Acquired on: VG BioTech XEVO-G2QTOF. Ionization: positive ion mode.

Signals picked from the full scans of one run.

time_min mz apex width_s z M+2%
6.58 169.978 2.8e2 6 - -
6.58 441.296 2.3e2 3 - -
6.58 707.364 1.8e2 4 - -
6.59 269.225 4.4e2 4 - -
6.59 443.312 3.0e2 2 - -
6.59 265.158 2.8e2 4 - -
6.59 156.990 2.2e2 3 - -
6.59 433.241 2.1e2 4 - -
6.59 190.957 1.4e2 6 - -
6.59 149.930 1.3e2 7 - -
6.59 295.228 2.4e2 5 - -
6.59 113.017 1.3e2 1 - -
6.59 293.182 1.2e2 1 - -
6.60 90.505 2.1e2 5 - -
6.60 139.112 1.8e2 1 - -
6.60 177.052 1.4e2 5 - -
6.60 112.018 6.1e2 5 - -
6.60 609.274 4.0e2 1 1 -
6.60 365.145 3.0e2 2 - -
6.60 167.070 1.6e2 1 - -
6.60 509.234 1.2e2 1 - -
6.60 293.210 2.1e2 4 - -
6.60 444.311 1.3e2 2 - -
6.61 333.090 1.5e2 3 - -
6.61 455.283 1.4e2 1 - -
6.61 185.079 1.4e2 2 - -
6.61 267.177 2.6e2 4 - -
6.61 186.955 1.8e2 2 - -
6.61 465.214 1.5e2 3 - -
6.61 128.951 1.4e2 2 - -
6.61 295.204 1.3e2 1 - -
6.61 465.227 3.4e2 4 - -
6.61 201.164 3.3e2 2 - -
6.61 423.282 2.3e2 3 - -
6.61 507.216 2.0e2 1 - -
6.61 273.223 1.7e2 1 - -
6.61 125.093 1.6e2 1 - -
6.61 182.983 1.4e2 4 - -
6.61 89.505 1.4e2 1 - -
6.62 241.193 2.6e2 2 - -
6.62 158.003 1.7e2 5 - -
6.62 453.252 3.6e2 2 - -
6.62 511.205 1.6e2 2 - -
6.63 223.989 1.5e2 1 - -
6.63 549.217 1.5e2 2 - -
6.63 130.972 1.4e2 1 - -
6.63 451.248 6.1e2 4 1 -
6.63 259.205 5.5e2 3 - -
6.63 153.123 1.2e2 2 - -
6.64 486.287 3.1e2 2 - -
6.64 293.188 2.8e2 3 - -
6.64 365.140 2.5e2 2 - -
6.64 514.322 1.7e2 4 - -
6.64 186.952 1.6e2 2 - -
6.64 417.242 1.5e2 4 - -
6.64 283.167 4.5e2 2 - -
6.64 265.156 2.3e2 3 - -
6.64 111.521 1.9e2 3 - -
6.64 470.258 1.5e2 3 - -
6.64 135.117 1.4e2 6 - -
6.65 514.310 1.8e2 3 - -
6.65 437.269 1.2e2 5 - -
6.65 147.932 1.3e2 2 - -
6.65 439.287 2.6e2 2 - -
6.65 593.277 1.7e2 2 - -
6.65 113.017 1.4e2 5 - -
6.65 473.285 1.2e2 2 - -
6.66 147.114 1.6e2 4 - -
6.66 188.958 1.3e2 3 - -
6.66 171.994 1.7e2 3 - -
6.66 285.185 1.4e2 4 - -
6.66 109.100 1.4e2 4 - -
6.66 610.274 3.2e2 7 - -
6.66 381.140 2.6e2 2 - -
6.66 161.134 2.6e2 3 - -
6.66 235.203 2.5e2 1 - -
6.66 593.296 2.3e2 2 - -
6.66 534.227 1.9e2 2 - -
6.66 271.241 1.9e2 6 - -
6.66 261.220 1.8e2 2 - -
6.66 616.369 1.8e2 3 - -
6.66 153.125 1.5e2 16 - -
6.66 488.305 1.4e2 2 - -
6.67 288.241 2.2e2 7 - -
6.67 201.161 1.9e2 6 - -
6.67 190.957 1.9e2 3 - -
6.67 175.149 3.1e2 1 - -
6.67 121.100 2.2e2 4 - -
6.67 107.086 1.5e2 3 - -
6.67 133.099 1.4e2 3 - -
6.67 627.237 1.4e2 2 - -
6.68 439.281 3.3e2 6 - -
6.68 623.248 1.8e2 4 - -
6.68 567.247 1.2e2 10 - -
6.69 532.329 3.1e2 6 - -
6.69 439.298 2.2e2 3 - -
6.69 394.150 1.8e2 3 - -
6.70 504.297 5.8e2 6 - -
6.70 255.205 3.3e2 6 - -
6.70 255.217 3.0e2 5 - -
6.70 442.314 1.9e2 7 - -
6.70 588.344 1.3e2 9 - -
6.70 156.993 1.3e2 5 - -
6.72 768.400 3.4e2 4 - -
6.72 788.320 3.4e2 8 - -
6.72 671.343 3.0e2 5 - -
6.72 488.274 2.3e2 7 - -
6.76 231.049 4.2e2 8 - -
6.76 525.238 3.6e2 8 - -
6.76 184.985 2.5e2 8 - -
6.77 127.040 2.9e2 9 - -
6.77 105.019 2.2e2 5 - -
6.77 249.061 2.0e2 6 - -
6.77 535.235 1.3e2 7 - -
6.78 203.185 2.6e2 7 - -
6.78 542.222 2.0e2 3 - -
6.78 364.017 2.0e2 7 - -
6.78 291.605 1.9e2 4 - -
6.78 109.102 1.8e2 3 - -
6.78 749.404 1.8e2 3 - -
6.78 249.163 1.5e2 6 - -
6.78 90.503 1.4e2 7 - -
6.78 139.988 1.3e2 10 - -
6.78 527.207 1.2e2 6 - -
6.79 526.223 3.8e2 5 - -
6.79 268.177 3.2e2 4 - -
6.79 417.241 2.2e2 4 - -
6.79 419.247 1.5e2 3 - -
6.79 130.964 1.4e2 11 - -
6.80 265.158 5.1e2 2 - -
6.80 217.193 2.3e2 8 - -
6.80 434.230 1.5e2 3 - -
6.81 453.279 5.7e2 6 - -
6.81 147.117 1.3e2 14 - -
6.81 437.277 6.2e2 8 - -
6.81 255.211 4.1e2 3 - -
6.81 689.340 3.5e2 4 - -
6.81 270.186 1.3e2 3 - -
6.81 295.221 1.2e2 12 - -
6.81 155.084 1.2e2 3 - -
6.82 502.282 3.1e2 2 - -
6.82 295.205 1.9e2 4 - -
6.82 186.981 1.9e2 8 - -
6.82 518.335 1.8e2 8 - -
6.82 273.218 1.4e2 2 - -
6.82 130.969 1.4e2 11 - -
6.82 436.256 1.3e2 4 - -
6.82 287.229 1.3e2 4 - -
6.83 490.314 3.2e2 3 - -
6.83 488.306 3.2e2 4 - -
6.83 518.348 2.5e2 2 - -
6.83 311.205 2.2e2 2 - -
6.83 527.244 2.0e2 2 - -
6.84 186.955 1.8e2 15 - -
6.84 511.260 1.7e2 7 - -
6.84 455.289 2.2e2 6 - -
6.84 971.503 1.4e2 6 - -
6.84 567.218 1.2e2 13 - -
6.85 751.374 4.8e2 7 - -
6.85 284.602 4.1e2 7 - -
6.85 1013.527 3.8e2 8 - -
6.85 407.297 3.3e2 12 - -
6.85 443.307 2.4e2 7 - -
6.85 171.096 1.5e2 11 - -
6.85 1015.478 1.2e2 9 - -
6.90 937.529 6.1e2 6 - -
6.90 757.356 5.3e2 6 - -
6.90 173.096 4.4e2 8 - -
6.90 407.291 4.0e2 8 - -
6.90 305.118 3.5e2 6 - -
6.90 263.142 2.2e2 16 - -
6.90 741.394 1.9e2 6 - -
6.90 571.331 1.6e2 8 - -
6.90 397.223 1.3e2 7 - -
6.92 995.506 5.3e2 10 1 -
6.92 1018.587 4.8e2 7 - -
6.92 498.252 4.2e2 6 - -
6.92 284.107 3.4e2 10 - -
6.92 505.306 3.2e2 10 - -
6.92 287.142 2.3e2 10 - -
6.94 676.265 3.4e2 7 - -
6.94 955.514 2.7e2 8 - -
6.94 158.956 2.2e2 10 - -
6.94 434.254 2.2e2 10 - -
6.94 487.279 1.8e2 6 - -
6.98 448.222 5.5e2 4 - -
6.98 677.279 2.9e2 5 - -
6.98 163.039 1.5e2 6 - -
7.01 223.063 1.6e2 4 - -
7.01 437.263 1.6e2 5 - -
7.01 169.980 1.4e2 6 - -
7.01 184.980 1.3e2 4 - -
7.02 958.571 2.5e2 2 - -
7.02 504.280 1.6e2 1 - -
7.02 224.161 1.3e2 5 - -
7.02 405.284 1.3e2 5 - -
7.03 301.176 2.6e2 3 - -
7.03 415.233 1.2e2 1 - -
7.03 470.265 2.7e2 2 - -
7.03 510.222 2.3e2 2 - -
7.03 268.185 1.4e2 3 - -
7.03 293.204 1.2e2 3 - -
7.03 171.149 1.2e2 1 - -
7.04 469.262 3.9e2 3 - -
7.04 979.499 1.8e2 2 - -
7.04 974.575 1.3e2 3 - -
7.05 112.520 1.6e2 2 - -
7.05 514.303 1.3e2 1 - -
7.05 493.254 1.2e2 2 - -
7.05 525.223 3.5e2 1 - -
7.05 454.270 3.4e2 1 - -
7.05 184.985 2.6e2 3 - -
7.06 435.263 4.6e2 1 - -
7.06 111.520 3.2e2 1 - -
7.06 214.086 2.2e2 2 - -
7.06 158.960 4.9e2 10 - -
7.06 167.139 1.2e2 2 - -
7.07 425.311 2.2e2 7 - -
7.07 532.314 2.0e2 2 - -
7.07 130.964 2.0e2 5 - -
7.07 517.325 2.0e2 1 - -
7.07 546.283 1.2e2 1 - -
7.07 487.265 1.5e2 2 - -
7.08 532.325 4.1e2 5 - -
7.08 504.303 2.7e2 2 - -
7.08 153.127 2.0e2 1 - -
7.08 525.242 1.5e2 1 - -
7.08 147.929 1.4e2 2 - -
7.08 169.978 2.0e2 3 - -
7.08 90.505 2.0e2 15 - -
7.08 123.079 1.3e2 1 - -
7.08 488.303 3.3e2 1 - -
7.08 504.284 2.3e2 2 - -
7.08 529.247 1.6e2 2 - -
7.09 449.232 3.5e2 4 - -
7.09 433.239 1.9e2 3 - -
7.09 199.168 1.2e2 8 - -
7.09 450.229 1.2e2 3 - -
7.09 449.246 1.7e2 3 - -
7.09 511.266 1.6e2 3 - -
7.09 472.263 1.5e2 3 - -
7.10 528.260 2.4e2 3 - -
7.10 184.990 1.8e2 10 - -
7.10 186.980 1.5e2 5 - -
7.10 158.006 1.5e2 4 - -
7.10 249.164 1.3e2 5 - -
7.11 265.159 2.2e2 4 - -
7.11 527.217 2.2e2 3 - -
7.11 312.198 1.4e2 5 - -
7.11 155.083 1.4e2 5 - -
7.11 139.984 1.2e2 2 - -
7.11 149.928 1.2e2 6 - -
7.11 487.274 2.1e2 2 - -
7.11 507.304 1.3e2 5 - -
7.12 977.577 2.7e2 2 - -
7.12 139.989 1.9e2 4 - -
7.12 305.129 1.8e2 6 - -
7.12 977.535 1.8e2 3 - -
7.12 529.241 1.6e2 4 - -
7.12 470.260 1.3e2 2 - -
7.12 123.082 1.3e2 5 - -
7.13 311.202 5.9e2 5 - -
7.13 265.154 3.1e2 3 - -
7.13 454.261 3.0e2 6 - -
7.13 485.248 1.8e2 8 - -
7.13 504.299 1.5e2 3 - -
7.13 149.132 1.4e2 6 - -
7.13 267.637 1.4e2 6 - -
7.13 486.257 1.3e2 4 - -
7.13 102.033 1.2e2 5 - -
7.14 977.552 3.4e2 6 - -
7.14 110.020 2.8e2 3 - -
7.14 153.126 2.2e2 4 - -
7.14 975.560 1.8e2 7 1 -
7.17 534.344 5.0e2 6 - -
7.17 527.246 4.6e2 3 - -
7.17 488.295 2.1e2 6 - -
7.17 506.310 5.1e2 6 - -
7.17 301.181 4.9e2 4 - -
7.17 169.977 2.0e2 4 - -
7.17 978.572 1.5e2 6 - -
7.18 171.101 3.7e2 5 - -
7.18 509.229 2.0e2 6 - -
7.18 185.152 1.5e2 3 - -
7.18 449.237 1.4e2 4 - -
7.19 284.613 1.9e2 4 - -
7.19 224.161 1.6e2 2 - -
7.19 171.143 1.2e2 5 - -
7.19 417.245 1.9e2 7 - -
7.20 508.216 5.3e2 5 - -
7.20 467.241 2.0e2 5 - -
7.20 182.961 1.2e2 1 - -
7.21 515.309 2.3e2 2 - -
7.22 975.455 5.5e2 4 - -
7.22 954.548 5.1e2 4 - -
7.22 158.958 5.1e2 5 - -
7.22 113.017 1.4e2 7 - -
7.22 223.986 1.3e2 4 - -
7.22 500.288 1.2e2 7 - -
7.23 452.261 5.9e2 7 - -
7.23 954.523 3.8e2 4 - -
7.23 295.207 3.7e2 4 - -
7.24 975.471 5.2e2 4 1 -
7.24 955.539 2.9e2 5 1 -
7.24 90.508 1.2e2 5 - -
7.25 500.310 1.8e2 7 - -
7.25 514.272 1.4e2 4 - -
7.25 455.291 1.4e2 6 - -
7.27 419.255 3.9e2 5 - -
7.27 512.296 2.5e2 5 - -
7.27 111.521 2.3e2 14 - -
7.27 435.239 2.3e2 4 - -
7.27 269.190 2.2e2 4 - -
7.27 154.991 1.5e2 8 - -
7.27 158.002 1.6e2 6 - -
7.28 297.221 1.8e2 3 - -
7.28 204.138 1.4e2 5 - -
7.31 110.019 3.3e2 5 - -
7.31 131.533 1.5e2 4 - -
7.31 156.991 1.4e2 3 - -
7.31 188.956 1.3e2 4 - -
7.31 112.519 1.5e2 4 - -
7.31 433.232 3.4e2 3 - -
7.31 130.966 1.9e2 6 - -
7.31 224.167 1.5e2 5 - -
7.31 181.159 1.3e2 2 - -
7.32 169.980 1.8e2 5 - -
7.33 199.171 1.7e2 19 - -
7.33 147.931 1.2e2 9 - -
7.33 499.231 2.9e2 6 - -
7.33 224.162 2.1e2 1 - -
7.33 283.170 1.8e2 9 - -
7.33 175.149 1.3e2 2 - -
7.33 188.960 1.2e2 2 - -
7.34 499.238 3.8e2 2 - -
7.34 186.957 2.5e2 3 - -
7.34 186.980 1.8e2 4 - -
7.34 184.987 3.6e2 4 - -
7.34 151.035 1.2e2 3 - -
7.34 169.089 2.1e2 2 - -
7.35 537.192 2.0e2 1 1 -
7.36 499.247 1.6e2 4 1 -
7.36 154.990 1.6e2 3 - -
7.37 514.308 2.1e2 2 - -
7.37 266.161 1.5e2 3 - -
7.37 224.166 1.5e2 9 - -
7.37 141.983 1.3e2 3 - -
7.37 527.237 4.8e2 5 1 -
7.38 471.275 5.9e2 4 1 -
7.38 534.345 3.9e2 4 1 -
7.38 312.208 3.0e2 3 - -
7.38 285.609 1.5e2 4 - -
7.38 267.637 1.5e2 4 - -
7.38 487.269 1.4e2 4 - -
7.38 528.251 1.4e2 3 - -
7.39 284.610 4.8e2 5 - -
7.39 305.129 2.4e2 4 1 -
7.39 269.187 1.7e2 3 - -
7.40 417.253 2.7e2 3 - -
7.40 504.300 1.4e2 5 - -
7.40 163.039 1.2e2 5 - -
7.41 294.197 2.3e2 3 - -
7.41 417.237 1.8e2 6 1 -
7.42 516.333 3.7e2 5 1 -
7.42 509.233 2.8e2 4 - -
7.42 454.267 2.7e2 8 - -
7.42 535.236 1.5e2 5 - -
7.42 169.976 1.3e2 8 - -
7.42 91.502 1.2e2 6 - -
7.43 488.302 3.9e2 5 - -
7.46 188.955 1.8e2 5 - -
7.47 223.094 2.6e2 1 - -
7.47 186.983 1.3e2 4 - -
7.47 156.993 1.3e2 9 - -
7.47 182.963 1.4e2 5 - -
7.48 154.988 1.3e2 9 - -
7.49 113.015 1.7e2 5 - -
7.49 519.239 1.3e2 3 - -
7.49 163.036 1.3e2 2 - -
7.49 537.251 2.1e2 3 - -
7.49 171.137 1.2e2 4 - -
7.50 186.955 1.2e2 3 - -
7.50 167.143 1.2e2 1 - -
7.50 435.246 2.4e2 3 - -
7.50 182.985 1.3e2 2 - -
7.50 111.523 1.2e2 2 - -
7.51 139.987 2.2e2 3 - -
7.51 90.505 2.8e2 2 - -
7.51 423.292 1.3e2 1 - -
7.51 223.991 2.0e2 3 - -
7.51 171.150 1.7e2 4 - -
7.51 537.264 1.4e2 4 - -
7.51 423.282 1.3e2 1 - -
7.52 224.163 2.2e2 5 - -
7.52 94.045 1.7e2 3 - -
7.52 251.202 1.6e2 4 - -
7.52 451.240 1.3e2 1 - -
7.52 199.987 1.6e2 1 - -
7.52 147.928 1.2e2 2 - -
7.53 496.262 1.6e2 2 - -
